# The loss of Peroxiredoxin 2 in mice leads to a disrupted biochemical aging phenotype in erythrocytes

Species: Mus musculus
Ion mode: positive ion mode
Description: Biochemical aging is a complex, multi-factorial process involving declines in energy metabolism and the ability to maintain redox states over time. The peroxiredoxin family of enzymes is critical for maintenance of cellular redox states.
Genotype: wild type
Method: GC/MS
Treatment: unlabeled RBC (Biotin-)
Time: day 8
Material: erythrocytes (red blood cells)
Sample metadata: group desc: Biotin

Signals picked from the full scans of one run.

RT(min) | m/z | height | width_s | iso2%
12.20 | 174.2 | 6.1e5 | 1 | 13
12.20 | 160.1 | 4.4e5 | 1 | -
12.20 | 156.1 | 3.5e5 | 1 | -
12.41 | 302.3 | 6.8e5 | 1 | -
12.41 | 57.1 | 4.5e5 | 1 | -
12.41 | 133.1 | 4.1e5 | 1 | -
12.42 | 92.1 | 3.9e6 | 1 | 1
12.42 | 91.1 | 2.5e6 | 1 | -
12.62 | 258.3 | 3.6e5 | 1 | 12
13.07 | 92.1 | 4.4e6 | 1 | 2
13.07 | 91.1 | 2.5e6 | 1 | -
13.07 | 330.4 | 5.2e5 | 1 | -
13.07 | 57.2 | 4.5e5 | 1 | 12
13.07 | 105.0 | 3.7e5 | 1 | -
13.07 | 55.2 | 3.6e5 | 1 | -
13.07 | 71.1 | 3.6e5 | 1 | -
13.37 | 73.0 | 7.1e5 | 9 | -
13.90 | 281.1 | 4.9e5 | 7 | -
14.48 | 206.5 | 5.6e5 | 2 | -
14.53 | 206.2 | 3.5e5 | 3 | -
14.71 | 333.4 | 2.0e6 | 1 | 5
14.71 | 374.4 | 1.8e6 | 1 | 4
14.71 | 359.4 | 1.4e6 | 1 | 6
14.71 | 373.4 | 1.2e6 | 1 | -
14.71 | 150.2 | 7.6e5 | 2 | -
14.71 | 261.3 | 6.8e5 | 1 | 11
14.71 | 260.3 | 5.4e5 | 2 | -
14.71 | 152.2 | 4.8e5 | 2 | -
14.71 | 153.2 | 4.4e5 | 2 | -
14.71 | 220.3 | 4.4e5 | 2 | -
14.71 | 167.2 | 3.9e5 | 2 | -
14.71 | 372.3 | 3.2e5 | 1 | -
14.71 | 138.2 | 3.1e5 | 1 | -
14.72 | 131.1 | 3.6e6 | 2 | -
14.72 | 125.1 | 1.0e6 | 2 | -
14.72 | 76.1 | 9.7e5 | 2 | -
14.72 | 219.2 | 9.6e5 | 2 | -
14.72 | 151.2 | 9.2e5 | 2 | -
14.72 | 165.2 | 9.1e5 | 2 | -
14.72 | 113.1 | 7.3e5 | 2 | -
